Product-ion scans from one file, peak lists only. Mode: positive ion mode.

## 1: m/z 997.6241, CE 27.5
520.3397 18
184.0732 100
124.9999 19
86.0969 26

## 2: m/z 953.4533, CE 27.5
630.2272 4
629.2236 100
601.2297 6
597.1976 17
570.2056 4
569.2026 70
541.2080 28
513.2167 5
496.1725 7
481.1463 7
469.1877 8
468.1792 9
467.1717 16
453.1526 10
441.1929 20
440.1905 4
439.1338 9
425.1621 7

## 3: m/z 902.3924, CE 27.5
867.3567 8
821.3485 13
648.3024 52
630.2918 42
602.2967 33
411.1913 9
340.1655 13
313.0810 7
265.1544 17
248.1279 15
231.1014 6
219.1496 6
205.0609 11
202.1225 100
200.1069 7
185.0960 40
170.0722 6
136.0756 14

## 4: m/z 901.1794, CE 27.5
559.0629 100
397.0110 31
379.0006 13
334.9951 16
316.9846 25
274.9744 6
252.9685 8
244.9637 6
219.0172 6
215.0225 11
214.9533 10
197.0120 8
189.0070 9
173.0121 17
170.9965 7
155.0014 9
116.9862 6
98.9757 9

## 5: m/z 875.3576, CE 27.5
875.3582 100
847.3606 7
670.2859 2
642.2885 3
585.2340 3
577.2647 3
549.2715 8
386.2078 7
321.0838 10
295.1045 3
287.1378 6
262.8828 2
241.1303 15
237.0335 2
229.9099 2
118.0655 4
70.0659 4
65.0225 2

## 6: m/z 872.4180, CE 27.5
648.3024 51
630.2919 39
602.2968 33
411.1913 9
347.1964 5
340.1652 11
295.1439 5
265.1544 16
248.1280 14
231.1014 5
219.1492 5
202.1225 100
200.1069 6
185.0960 40
170.0724 5
136.0757 15
120.0808 4
72.0814 5

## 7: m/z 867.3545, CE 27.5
867.3553 14
821.3494 37
768.2853 7
740.2919 7
602.2971 10
313.0815 41
271.0710 19
248.1279 7
247.0711 19
243.0764 14
230.0447 8
229.0607 6
215.0813 11
205.0606 100
202.1225 38
185.0959 20
178.0497 10
177.0658 11

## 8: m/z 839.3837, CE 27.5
417.1173 8
399.1072 29
381.0961 20
363.0859 24
351.0863 27
345.0764 10
333.0752 10
321.0753 42
307.0956 13
297.0754 100
293.0802 29
279.0650 19
268.0721 11
267.0649 100
265.0854 9
255.0653 7
251.0704 13
165.0181 5

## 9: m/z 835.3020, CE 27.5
659.2708 46
628.2476 8
627.2446 100
599.2497 17
583.2552 9
305.1647 7
303.0974 8
277.1342 9
269.1648 27
267.1495 7
265.1332 11
255.1484 9
254.1412 26
253.1335 27
241.1697 11
240.1255 8
226.1461 11
225.1384 15

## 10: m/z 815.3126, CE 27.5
640.2881 17
639.2809 100
611.2856 25
608.2611 8
607.2546 28
580.2643 4
579.2595 10
551.2653 11
444.1918 13
370.1546 5
358.1545 5
356.1393 6
342.1223 5
227.1171 5
204.0656 6
184.0733 4
178.0864 4
120.0808 5

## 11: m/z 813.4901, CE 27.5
813.4903 100
670.3029 4
342.0658 4
310.5931 4
116.4683 4
86.6401 4
77.4112 3
60.6964 3

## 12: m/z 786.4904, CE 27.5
786.4888 4
184.0732 100
124.9998 20
98.9845 3
86.0969 30
71.0736 3
60.0816 6

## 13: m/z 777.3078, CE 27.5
777.3081 100
565.2048 2
427.1733 3
413.1570 3
411.1792 2
397.1621 15
204.0758 2
175.0366 22
159.0417 60
137.0601 3
70.0659 4

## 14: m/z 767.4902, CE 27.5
767.4923 100
749.4356 1
651.4598 1
624.9207 1
596.0424 1
396.0110 1
333.0509 1
314.2765 1
313.2751 1
267.1607 1
185.9730 1
95.0860 1
81.0705 1
81.0342 1
79.0550 1
67.0547 1
66.9555 1

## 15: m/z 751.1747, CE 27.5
411.0957 11
395.0647 13
369.0853 52
351.0746 28
327.0748 100
309.0639 29
237.0278 39
225.0434 9
219.0171 22
207.0327 19
177.0069 14
158.9963 8
146.9963 9
134.9964 10
128.9859 12
116.9861 24
98.9757 34
56.9656 10

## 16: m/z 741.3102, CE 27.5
395.0757 35
377.0650 6
353.0652 20
339.0858 8
329.0652 100
325.0703 11
311.0552 16
300.0623 9
299.0546 23
287.0546 5
286.0468 4
283.0597 9
275.2002 5
167.0339 4
91.0547 5
81.0705 9
79.0548 4
67.0550 5

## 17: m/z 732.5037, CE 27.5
318.2999 100
300.2892 10
282.2789 11
60.0452 67
56.0503 5

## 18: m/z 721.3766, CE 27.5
721.3762 100
541.3886 3
308.0930 1
295.1265 1
291.8084 1
145.1015 1
129.0695 1
105.0698 2
95.0863 2
93.0704 4
91.0545 3
81.0705 4
81.0338 2
79.0549 4
67.0550 4
55.0550 2

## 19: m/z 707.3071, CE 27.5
707.3070 66
607.2863 6
606.2833 96
605.2753 8
591.2604 15
577.2433 9
547.2717 13
546.2625 6
531.2399 9
460.2259 15
459.2179 25
445.2011 15
444.1919 8
430.1763 7
417.2114 8
88.0480 8
87.0446 100
57.0707 15

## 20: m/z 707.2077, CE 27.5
425.1136 26
365.0926 33
305.0712 9
275.0609 10
263.0610 13
257.0504 5
245.0504 100
227.0397 8
215.0398 9
203.0395 10
197.0293 11
185.0293 31
173.0294 14
161.0294 15
155.0186 7
145.0345 5
143.0188 10
119.0190 9

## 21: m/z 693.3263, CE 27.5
675.3172 8
657.3040 6
397.0915 8
379.0810 78
361.0703 11
337.0703 34
333.0752 8
323.0910 18
313.0704 100
309.0755 25
295.0963 5
295.0600 22
284.0672 12
283.0599 54
281.0807 10
271.0600 14
267.0652 13
121.0285 7

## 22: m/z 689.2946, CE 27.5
327.1220 13
309.1119 16
297.1118 100
283.0956 7
282.0880 14
277.0861 12
265.0857 81
250.0622 13
247.0756 7
237.0907 41
234.0671 15
222.0676 14
205.0646 11
175.0752 13
161.0598 7
151.0751 18
137.0596 70
91.0547 8

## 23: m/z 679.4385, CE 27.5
679.4380 100
481.8695 1
258.0217 1
211.1352 1
95.0862 1
89.0605 2
85.1019 1
81.0707 2
71.0494 1
55.0186 1

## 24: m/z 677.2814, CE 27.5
659.2676 33
641.2603 50
609.2335 34
401.1339 40
383.1235 100
369.1078 73
351.0974 79
323.1021 88
305.0917 34
285.1228 50
277.0969 37
271.1076 28
267.1124 50
249.1022 38
241.1336 97
241.0970 47
225.1024 28
212.1104 27

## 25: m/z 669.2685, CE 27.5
651.2559 5
287.1297 3
285.1121 11
225.0911 4
163.0754 4
161.0598 4
151.0754 6
137.0596 100
136.0762 3
129.1024 3
122.0363 7
110.0715 5
94.0417 3
91.0548 3
86.0969 9
70.0658 14

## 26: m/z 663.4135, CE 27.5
663.4142 37
392.2104 23
387.2056 7
374.2006 4
369.1945 100
351.1838 47
333.1724 5
282.1374 5
269.1061 6
264.1270 6
259.1216 56
241.1109 48
239.0952 3
231.0909 3
223.0996 4
217.0745 4
56.9656 17

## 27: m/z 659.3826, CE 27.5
659.3824 35
390.1947 17
385.1893 5
367.1789 100
349.1682 66
331.1573 11
298.1090 5
297.1008 5
269.1055 5
259.1216 40
257.1059 5
242.0824 4
241.1109 33
239.0956 6
231.0900 5
203.0590 4
128.9859 4
56.9651 16

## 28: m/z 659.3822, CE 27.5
659.3827 44
581.2350 6
495.2369 7
390.1955 26
385.1919 5
367.1790 100
349.1684 73
331.1579 12
298.1092 7
285.1008 5
267.0918 5
259.1216 17
255.0909 6
243.0909 6
241.1112 12
213.0804 5
67.0550 5
56.9656 15

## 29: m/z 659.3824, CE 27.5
659.3832 33
390.1951 21
385.1895 11
367.1790 90
349.1682 30
331.1575 10
292.1220 18
287.1166 41
285.1007 38
273.1007 15
269.1059 100
267.0903 30
255.0905 25
251.0947 17
231.0902 22
217.0745 13
213.0797 17
56.9656 41

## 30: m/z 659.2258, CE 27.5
659.2269 100
499.2351 13
397.7700 13
254.1757 17
147.1169 13
119.9479 11
109.1017 20
93.0703 30
89.0604 16
81.0705 32
67.0549 25

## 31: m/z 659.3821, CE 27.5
659.3825 36
390.1948 19
367.1790 100
349.1681 41
331.1577 12
292.1219 9
287.1164 23
285.1006 49
273.1008 16
269.1058 61
267.0902 36
255.0901 26
251.0949 10
231.0898 11
217.0746 13
213.0794 10
203.0589 9
56.9656 34

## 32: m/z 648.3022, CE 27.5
648.3033 7
602.2966 37
585.2701 10
549.2337 8
521.2390 6
411.1916 12
386.1706 6
358.1758 7
347.1966 8
340.1652 9
265.1546 21
248.1281 18
202.1225 100
200.1071 8
185.0960 42
170.0727 8
136.0756 19
72.0815 7

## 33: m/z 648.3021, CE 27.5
648.3030 6
602.2967 39
585.2705 9
549.2339 7
521.2379 7
439.2344 6
411.1915 12
347.1962 7
340.1653 10
265.1545 22
248.1281 16
231.1016 6
202.1225 100
200.1071 9
185.0960 45
170.0726 10
136.0757 20
72.0815 7

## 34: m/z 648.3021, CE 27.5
648.3030 8
602.2969 39
585.2700 9
549.2338 8
521.2399 7
439.2340 6
411.1917 11
347.1963 8
340.1653 10
265.1545 22
248.1280 17
231.1015 6
202.1225 100
200.1070 8
185.0960 44
170.0726 10
136.0756 18
72.0815 7

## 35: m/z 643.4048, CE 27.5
643.4045 20
374.2174 19
352.2035 4
351.2013 100
333.1904 19
281.1231 8
266.1603 4
263.1126 4
261.1547 12
243.1440 48
241.1287 3
225.1333 7
203.0764 5
185.0657 17
95.0194 5
77.0090 7

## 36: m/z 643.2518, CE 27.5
643.2521 100
275.2018 1
238.7596 1
229.9963 1
179.1437 1
133.1007 1
121.1013 1
95.0859 1
93.0705 1
91.0549 1
81.0705 1
79.0549 1
73.0291 1
71.0861 1
69.0704 1
67.0551 1
57.0705 1
55.0550 1

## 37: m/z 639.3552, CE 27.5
639.3610 27
611.2861 7
388.1606 4
372.1840 19
367.1779 4
365.1421 19
350.1720 4
349.1681 100
347.1539 10
347.1264 8
331.1562 21
237.0432 4
217.0741 6
203.0587 5
199.0637 5
165.0914 4
81.0689 4
56.9644 7

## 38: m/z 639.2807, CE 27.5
639.2758 63
611.2827 20
607.2431 18
606.2841 100
579.2578 14
547.2690 22
459.2158 45
279.9848 11
225.1365 12
212.9790 10
137.0599 11
119.9857 11

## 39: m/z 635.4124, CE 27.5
635.4126 100
592.2683 2
568.0999 1
563.5179 1
459.2188 1
338.1938 1
326.6722 1
165.0902 1
93.0703 1
91.0543 1
87.9599 1
83.0497 1
81.0704 1
79.0548 1
61.9343 1
53.9784 1

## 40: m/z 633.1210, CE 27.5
633.1258 100
615.1273 49
597.1191 10
543.1043 5
525.0964 3
513.0881 10
429.0497 3
295.0885 5
245.0502 6
217.0550 3
211.0440 4
201.0612 3
186.9161 3
175.0450 4
151.0458 4
147.0447 3
133.0346 7
119.0194 3

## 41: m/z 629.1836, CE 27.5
629.1832 100
611.1726 51
585.1939 52
567.1835 24
543.1813 8
525.1679 3
381.1318 3
345.1091 5
289.0530 9
271.0431 2
245.0639 4
184.0501 4
163.0755 2
161.0598 3
137.0596 18
89.0604 2
86.0969 3
70.0658 6

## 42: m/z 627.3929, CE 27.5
374.1999 11
356.1892 22
351.1840 49
333.1733 100
315.1626 43
263.0951 4
146.9941 10
128.9837 7
56.9672 9
56.9640 10

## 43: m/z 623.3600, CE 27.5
623.3617 37
372.1841 19
367.1786 3
349.1679 100
333.1907 4
331.1563 20
237.0435 3
217.0747 7
203.0591 4
199.0637 4
56.9649 5

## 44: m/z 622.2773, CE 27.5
622.2775 100
594.2760 7
590.2484 10
563.2659 23
562.2529 23
547.2321 6
535.2308 17
489.2264 6
477.2291 12
476.2196 19
475.2121 57
462.2045 12
461.1920 15
460.1877 8
447.2272 16
433.2015 11
431.1870 6
417.1716 7

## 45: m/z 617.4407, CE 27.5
617.4376 53
599.4303 37
159.1168 29
145.1010 31
133.1011 45
123.1169 74
121.1014 50
119.0857 43
109.1015 46
107.0858 63
105.0702 51
95.0860 76
93.0703 56
91.0547 35
81.0704 100
69.0706 33
67.0549 47
55.0551 26

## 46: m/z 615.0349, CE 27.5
423.0079 63
404.9973 65
361.0075 15
317.0179 15
267.0020 35
248.9916 21
223.0124 37
205.0018 45
186.9912 21
179.0225 18
162.9913 12
161.0121 100
143.0015 69
124.9910 18
116.9862 19
98.9757 19
84.9602 35
56.9656 54

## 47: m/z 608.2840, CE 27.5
348.0701 28
136.0617 100
97.0289 4

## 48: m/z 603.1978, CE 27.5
603.2042 54
559.2075 22
517.1953 100
467.0798 22
397.1525 24
373.1524 15
355.1427 30
237.0280 46
219.0175 35
189.0068 17
177.0070 34
170.9964 16
158.9962 22
134.9964 21
128.9858 14
116.9860 38
98.9756 60
56.9656 20

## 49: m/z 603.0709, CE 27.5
423.0079 22
411.0440 65
393.0333 21
321.0123 22
309.0127 20
291.0017 40
267.0019 31
248.9920 24
223.0124 40
205.0018 46
177.0068 18
161.0121 100
143.0015 50
134.9963 19
116.9860 33
98.9757 34
84.9602 28
56.9656 36

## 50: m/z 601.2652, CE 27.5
325.1178 100
280.1204 25
253.1332 4
252.1255 5
251.1179 4
242.1046 5
239.1177 5
237.1019 5
225.1004 3
185.0835 3
174.0912 5

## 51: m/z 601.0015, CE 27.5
423.0076 19
408.9744 100
404.9979 17
346.9591 27
329.0172 17
267.0015 26
248.9916 21
223.0119 28
205.0018 30
186.9911 15
173.0121 23
161.0121 83
143.0014 54
124.9910 16
84.9603 27
81.0341 23
56.9656 44
53.0394 14

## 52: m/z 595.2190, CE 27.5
480.1548 47
365.0954 14
318.1037 14
305.0717 13
258.0821 39
252.9510 73
245.0503 67
234.0816 12
216.0717 81
198.0610 100
197.0299 11
185.0291 27
173.0291 11
170.0660 12
161.0292 10
119.0191 13
70.0657 28
69.9278 15

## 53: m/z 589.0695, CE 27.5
427.0173 11
409.0090 11
307.0108 29
306.9742 21
288.9990 11
277.0003 100
234.9897 37
216.9791 22
210.9689 11
198.9687 30
186.9686 23
176.9843 10
174.9687 28
162.9688 11
158.9739 17
150.9688 21
144.9580 11
132.9582 38

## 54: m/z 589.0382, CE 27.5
411.0416 12
408.9744 29
397.0106 100
334.9955 16
316.9852 14
267.0021 9
223.0119 11
215.0227 13
205.0018 9
197.0119 9
189.0072 11
173.0122 21
161.0121 22
155.0014 11
143.0014 13
116.9862 14
98.9757 17
56.9656 10

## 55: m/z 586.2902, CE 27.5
586.2900 11
568.2808 10
457.2477 45
311.1785 58
294.1515 4
288.0645 15
281.2223 5
279.2059 5
278.1988 31
262.1803 18
231.0433 31
185.0380 17
177.0329 4
150.1152 9
149.1073 100
84.0450 5
72.0815 15
70.0659 8

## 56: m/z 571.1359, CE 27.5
365.0912 16
349.0611 9
307.0508 10
305.0702 9
289.0378 10
275.0612 12
263.0618 10
245.0505 100
215.0401 12
203.0400 11
197.0293 19
185.0295 45
173.0297 27
161.0294 34
155.0185 12
145.0349 13
143.0190 20
119.0191 30

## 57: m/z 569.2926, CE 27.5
569.2927 100
471.2183 2
407.2385 2
351.2016 1
119.0861 1
109.1015 1
107.0861 1
105.0702 1
95.0859 1
95.0494 1
93.0704 1
91.0549 1
81.0705 1
79.0549 1
70.0659 1
69.0707 1
67.0549 1
55.0551 1

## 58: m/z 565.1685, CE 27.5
565.1659 100
547.1545 17
533.1392 9
529.1387 5
511.1221 5
469.1203 5
427.1051 6
409.0955 6
391.0814 4
379.0808 6
371.1245 9
325.0717 5
315.0968 8
297.0870 4
295.0596 5
269.0928 5
241.0970 4
121.0285 4

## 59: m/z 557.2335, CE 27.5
557.2324 3
411.1757 100
249.1232 91
231.1127 5
204.1018 11
185.1071 25
143.0815 3
116.0708 14
70.0658 32

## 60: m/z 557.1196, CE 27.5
557.1201 25
395.0667 77
377.0563 60
335.0454 26
305.0350 28
275.0248 63
245.0506 75
231.0350 37
187.0451 100
185.0295 64
173.0295 34
169.0345 48
161.0295 46
159.0502 28
145.0345 80
143.0188 32
131.0190 29
119.0191 73

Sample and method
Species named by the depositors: Passiflora edulis
Mass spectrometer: Q Exactive
Title: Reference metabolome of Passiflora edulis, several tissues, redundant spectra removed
